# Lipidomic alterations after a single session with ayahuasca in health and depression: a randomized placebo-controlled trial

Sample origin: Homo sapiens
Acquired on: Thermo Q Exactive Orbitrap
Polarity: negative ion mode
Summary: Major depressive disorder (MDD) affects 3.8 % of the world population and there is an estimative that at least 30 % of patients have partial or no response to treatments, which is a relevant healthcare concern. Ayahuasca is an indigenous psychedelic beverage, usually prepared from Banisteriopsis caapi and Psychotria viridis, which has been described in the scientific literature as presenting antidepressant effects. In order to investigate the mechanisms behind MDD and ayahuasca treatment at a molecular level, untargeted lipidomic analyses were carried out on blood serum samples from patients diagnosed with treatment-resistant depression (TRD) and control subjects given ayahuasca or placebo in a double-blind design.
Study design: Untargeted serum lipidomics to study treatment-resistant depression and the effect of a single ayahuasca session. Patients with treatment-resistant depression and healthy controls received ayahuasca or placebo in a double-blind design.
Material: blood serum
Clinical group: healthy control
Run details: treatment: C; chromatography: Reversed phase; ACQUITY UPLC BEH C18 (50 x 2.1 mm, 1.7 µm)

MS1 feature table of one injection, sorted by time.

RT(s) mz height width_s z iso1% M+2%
431 215.1653 6.5e4 11 - - -
432 190.8946 1.4e5 19 - - -
432 216.9849 6.0e4 13 - - -
432 183.0048 9.5e4 61 - - -
432 165.0408 7.3e4 7 - - -
432 347.8784 7.1e4 18 - - -
432 233.9787 7.0e4 21 - - -
432 412.8741 6.7e4 5 - - -
432 435.8613 6.4e4 8 - - -
432 381.0328 6.3e4 12 - - -
433 301.0777 7.7e4 22 - - -
433 492.2470 7.6e4 12 - - -
434 580.3625 2.7e5 13 1 39 -
434 127.0401 1.1e5 51 - - -
434 255.1239 8.7e4 91 - - -
435 375.1663 9.5e4 51 - - -
435 412.9505 7.8e4 38 - - -
435 209.0673 6.4e4 6 - - -
436 141.0115 2.4e5 15 - - -
436 364.9283 7.7e4 16 - - -
436 431.2286 6.9e4 16 - - -
438 169.0170 7.4e4 4 - - -
438 155.1079 7.2e4 9 - - -
438 424.8566 7.2e4 16 - - -
438 423.3845 1.0e5 119 - - -
438 381.3376 7.9e4 39 - - -
438 569.2228 6.8e4 22 - - -
438 437.0253 6.7e4 7 - - -
438 116.0799 6.4e4 22 - - -
438 231.0874 6.1e4 10 - - -
439 816.5769 3.8e5 3 1 50 -
439 491.2445 3.8e5 4 - - -
439 591.2792 3.0e5 4 - - -
439 520.2818 2.9e5 3 - - -
439 465.2730 2.0e5 35 - - -
439 513.3028 1.8e5 4 - - -
439 593.2777 1.7e5 5 - - -
439 146.9721 1.1e5 33 - - -
439 470.2605 1.1e5 14 - - -
439 508.3572 1.0e5 8 - - -
439 285.2073 7.6e4 22 - - -
439 300.2627 7.3e4 22 - - -
439 465.0401 7.2e4 13 - - -
439 412.8740 7.1e4 4 - - -
439 490.8730 7.1e4 15 - - -
439 317.1969 6.5e4 7 - - -
440 141.0115 2.8e5 24 - - -
440 311.2956 6.8e4 22 - - -
440 290.9062 6.5e4 10 - - -
440 494.8280 6.3e4 11 - - -
441 407.2654 8.6e4 26 - - -
441 403.1969 6.2e4 6 - - -
441 141.0123 2.2e5 14 - - -
441 442.8667 9.7e4 29 - - -
441 303.1450 6.3e4 10 - - -
443 406.9364 1.0e5 4 - - -
443 234.9285 9.3e4 51 - - -
443 188.9719 7.7e4 16 - - -
443 389.1821 7.3e4 7 - - -
443 387.2028 6.6e4 14 - - -
444 259.1189 7.7e4 57 - - -
444 257.2397 9.3e4 36 - - -
444 433.9553 8.4e4 5 - - -
444 173.0455 8.2e4 80 - - -
444 112.0016 7.7e4 23 - - -
444 298.1565 6.8e4 10 - - -
444 286.9509 6.6e4 6 - - -
444 868.6076 6.4e4 10 - - -
446 125.0432 1.1e5 38 - - -
446 175.0975 1.1e5 10 - - -
446 352.9489 8.2e4 36 - - -
446 479.3227 8.2e4 7 - - -
446 206.9805 7.9e4 11 - - -
446 213.0158 6.9e4 16 - - -
446 128.0046 6.1e4 7 - - -
447 123.0565 7.2e4 20 - - -
447 249.1497 7.0e4 29 - - -
447 420.2971 2.3e5 7 1 28 -
447 442.9799 1.0e5 40 - - -
447 445.2577 1.0e5 8 - - -
447 531.2841 1.0e5 10 - - -
447 194.9400 8.9e4 6 - - -
447 417.0937 7.7e4 4 - - -
447 539.3458 6.4e4 22 - - -
448 141.0920 1.1e5 35 - - -
448 255.9606 9.8e4 37 - - -
448 363.2029 9.8e4 10 - - -
448 139.0071 8.0e4 12 - - -
448 319.1398 7.8e4 5 - - -
449 217.0872 1.2e5 28 - - -
449 209.0044 1.1e5 91 - - -
449 165.0409 8.6e4 22 - - -
449 229.0448 7.9e4 29 - - -
449 229.1082 6.9e4 10 - - -
450 132.8679 3.2e5 271 - - -
450 465.3423 1.7e5 5 - - -
450 204.0266 8.2e4 15 - - -
450 510.3294 7.7e4 11 - - -
450 227.0925 6.9e4 32 - - -
451 301.0778 7.6e4 10 - - -
451 157.9941 7.2e4 16 - - -
452 347.8783 7.4e4 25 - - -
452 116.0798 6.4e4 7 - - -
452 433.2084 6.2e4 7 - - -
452 125.9002 1.1e5 13 - - -
452 394.9811 7.0e4 13 - - -
453 418.9131 1.0e5 10 - - -
453 233.9786 9.2e4 6 - - -
453 140.9863 8.9e4 55 - - -
453 253.1446 8.6e4 22 - - -
453 169.0171 7.2e4 14 - - -
453 192.1394 6.4e4 8 - - -
453 213.0155 6.3e4 5 - - -
453 532.9818 6.2e4 16 - - -
453 209.0672 6.2e4 6 - - -
454 327.2540 8.6e4 7 - - -
454 142.9098 7.8e4 24 - - -
454 257.2399 7.2e4 4 - - -
455 146.9598 1.1e5 10 - - -
455 364.9284 8.2e4 19 - - -
455 369.3011 7.8e4 7 - - -
455 490.8738 6.3e4 7 - - -
455 470.2606 6.2e4 8 - - -
455 147.0132 6.2e4 9 - - -
455 167.0714 6.0e4 10 - - -
455 389.1821 8.7e4 15 - - -
456 131.0615 7.8e4 42 - - -
456 197.0204 6.6e4 5 - - -
457 141.0117 2.6e5 7 - - -
457 279.9181 8.7e4 8 - - -
458 178.9633 8.8e4 19 - - -
458 301.1658 7.9e4 12 - - -
458 476.9855 7.8e4 7 - - -
458 127.0765 6.3e4 6 - - -
458 230.0282 7.8e4 11 - - -
459 442.9800 7.9e4 12 - - -
459 249.1498 7.1e4 4 - - -
459 223.7984 7.0e4 7 - - -
459 617.3233 6.9e4 8 - - -
459 459.2612 6.6e4 6 - - -
459 290.9060 6.5e4 13 - - -
460 465.2801 1.7e5 5 - - -
460 445.2580 1.2e5 4 - - -
460 396.9832 9.2e4 25 - - -
460 391.3160 7.8e4 9 - - -
460 237.9504 7.7e4 14 - - -
460 301.0108 7.1e4 45 - - -
460 153.0922 6.2e4 19 - - -
461 146.9720 1.1e5 8 - - -
461 343.1762 6.7e4 25 - - -
461 225.1498 6.0e4 9 - - -
462 218.9634 7.5e4 29 - - -
463 229.1444 8.8e4 81 - - -
463 332.8839 7.8e4 17 - - -
464 141.0114 2.4e5 17 - - -
464 270.2523 9.2e4 22 - - -
464 221.9994 7.0e4 10 - - -
464 293.9455 6.9e4 12 - - -
464 490.8729 6.4e4 8 - - -
464 131.0714 9.1e4 14 - - -
464 286.9510 7.0e4 4 - - -
465 467.2864 1.2e5 22 - - -
465 140.9863 8.2e4 14 - - -
465 229.1081 8.0e4 10 - - -
465 410.1627 6.8e4 11 - - -
465 256.9582 6.7e4 7 - - -
465 141.0263 6.4e4 10 - - -
466 433.9555 9.8e4 18 - - -
466 345.1556 8.9e4 102 - - -
466 568.2267 8.3e4 8 - - -
466 155.1078 7.7e4 23 - - -
466 117.0558 7.6e4 36 - - -
466 255.1239 7.2e4 5 - - -
467 141.0628 1.1e5 16 - - -
467 111.0201 8.5e4 16 - - -
467 149.0607 8.1e4 39 - - -
467 240.9454 7.9e4 10 - - -
467 231.0874 6.8e4 22 - - -
467 217.1082 9.9e4 40 - - -
467 182.9886 7.3e4 16 - - -
468 354.0137 8.2e4 6 - - -
468 356.9770 8.2e4 33 - - -
468 465.5724 8.2e4 27 - - -
468 381.0331 7.3e4 6 - - -
469 385.9708 1.2e5 29 - - -
469 341.1963 8.0e4 3 - - -
469 116.0798 7.4e4 7 - - -
469 257.2125 6.9e4 4 - - -
470 157.9942 7.9e4 15 - - -
470 249.1496 7.1e4 7 - - -
470 614.9845 6.8e4 4 - - -
470 248.0800 1.6e5 34 - - -
470 287.0447 7.9e4 19 - - -
470 790.6171 6.9e4 6 - - -
470 211.9313 6.7e4 8 - - -
470 269.1397 6.3e4 11 - - -
470 286.9510 6.2e4 4 - - -
471 372.8656 1.0e5 34 - - -
471 165.0408 8.4e4 18 - - -
471 173.0455 7.8e4 8 - - -
